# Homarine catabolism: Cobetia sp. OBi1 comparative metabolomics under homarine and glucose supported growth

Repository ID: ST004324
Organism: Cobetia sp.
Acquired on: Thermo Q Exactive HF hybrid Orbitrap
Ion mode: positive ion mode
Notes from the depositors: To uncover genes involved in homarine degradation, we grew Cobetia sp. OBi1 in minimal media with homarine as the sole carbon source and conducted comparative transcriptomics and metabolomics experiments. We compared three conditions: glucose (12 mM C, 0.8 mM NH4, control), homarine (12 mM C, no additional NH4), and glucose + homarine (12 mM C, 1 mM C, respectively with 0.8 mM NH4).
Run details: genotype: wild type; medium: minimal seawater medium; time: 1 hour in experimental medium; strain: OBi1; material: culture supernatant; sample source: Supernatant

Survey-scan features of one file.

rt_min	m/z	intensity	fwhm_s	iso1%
1.71	226.181	5.9e5	7	12
1.71	244.191	5.1e5	7	15
1.71	158.027	4.9e5	19	-
1.71	211.097	3.5e5	9	-
1.71	105.034	2.2e5	12	-
1.71	296.244	2.1e5	8	-
1.71	153.091	1.7e5	16	-
1.73	149.060	9.1e5	6	10
1.73	101.097	2.6e5	6	-
1.73	289.249	2.0e5	6	-
1.73	148.097	1.7e5	7	-
1.74	163.133	2.9e7	6	9
1.74	180.160	7.5e6	6	9
1.74	107.071	3.0e6	6	4
1.74	89.060	1.2e6	6	-
1.74	130.087	6.6e5	5	-
1.74	208.191	3.8e5	8	-
1.74	144.139	3.7e5	8	14
1.74	83.086	2.4e5	6	-
1.76	204.102	3.1e5	11	-
1.76	191.128	2.1e5	8	-
1.77	213.160	4.3e5	9	-
1.77	70.066	2.8e5	22	-
1.77	250.087	2.6e5	10	21
1.79	171.149	3.0e7	8	10
1.79	229.203	5.4e5	8	14
1.79	180.102	4.3e5	13	-
1.79	172.147	2.5e5	8	-
1.79	237.170	2.3e5	7	-
1.79	476.308	2.2e5	10	-
1.80	254.223	5.5e5	11	15
1.80	190.050	4.7e5	8	-
1.80	149.118	4.1e5	6	-
1.80	179.128	3.9e5	5	-
1.80	73.066	3.7e5	8	-
1.80	366.312	2.5e5	5	-
1.80	230.085	2.5e5	8	-
1.80	241.228	2.5e5	11	-
1.80	194.118	2.1e5	28	-
1.80	354.312	2.0e5	8	-
1.80	145.134	1.7e5	11	-
1.82	196.170	2.7e7	11	14
1.82	198.186	2.4e6	13	11
1.82	432.281	6.2e5	9	25
1.82	183.102	2.8e5	9	-
1.82	89.072	2.3e5	10	-
1.82	391.332	2.2e5	6	37
1.83	194.154	2.8e6	10	13
1.83	302.197	2.4e6	8	17
1.83	379.333	1.0e6	8	28
1.83	225.196	7.9e5	15	-
1.83	179.064	7.5e5	8	9
1.83	275.233	2.7e5	5	-
1.83	237.197	2.0e5	9	-
1.85	184.170	8.9e7	11	12
1.85	367.333	2.1e6	7	24
1.85	193.144	1.6e6	7	11
1.85	142.123	1.1e6	11	10
1.85	210.170	7.7e5	7	-
1.85	156.139	6.7e5	11	-
1.85	238.202	5.3e5	6	-
1.85	212.165	4.6e5	7	15
1.85	230.176	3.2e5	8	19
1.85	187.076	2.1e5	9	-
1.85	210.092	1.8e5	7	-
1.86	388.255	1.0e6	9	22
1.86	130.159	6.7e5	274	-
1.86	117.091	2.6e5	7	-
1.88	165.113	7.3e5	6	-
1.88	100.076	4.7e5	41	-
1.88	139.076	3.9e5	7	-
1.88	242.223	3.7e5	9	21
1.88	136.076	3.1e5	9	-
1.88	131.118	2.6e5	23	-
1.88	223.154	2.0e5	6	-
1.88	246.170	1.7e5	13	-
1.89	344.228	1.5e6	9	19
1.89	135.102	9.8e5	7	-
1.89	182.154	8.1e5	10	12
1.89	215.053	6.6e5	13	-
1.89	182.139	4.3e5	6	-
1.89	229.228	2.8e5	10	-
1.91	159.113	2.9e5	6	-
1.91	128.107	2.2e5	26	-
1.91	226.144	2.0e5	32	-
1.92	173.060	1.5e6	8	11
1.92	224.071	1.0e6	9	17
1.92	113.108	7.5e5	215	-
1.92	168.139	2.6e5	21	-
1.92	327.202	2.5e5	9	-
1.94	157.134	4.3e5	9	9
1.94	125.037	2.0e5	6	-
1.94	273.058	2.0e5	6	-
1.94	229.032	1.7e5	11	-
1.96	166.087	1.8e6	8	10
1.96	283.176	8.7e5	6	11
1.97	300.202	1.8e6	7	14
1.97	126.092	2.9e5	8	-
1.97	70.066	2.8e5	131	-
1.97	200.165	2.1e5	24	15
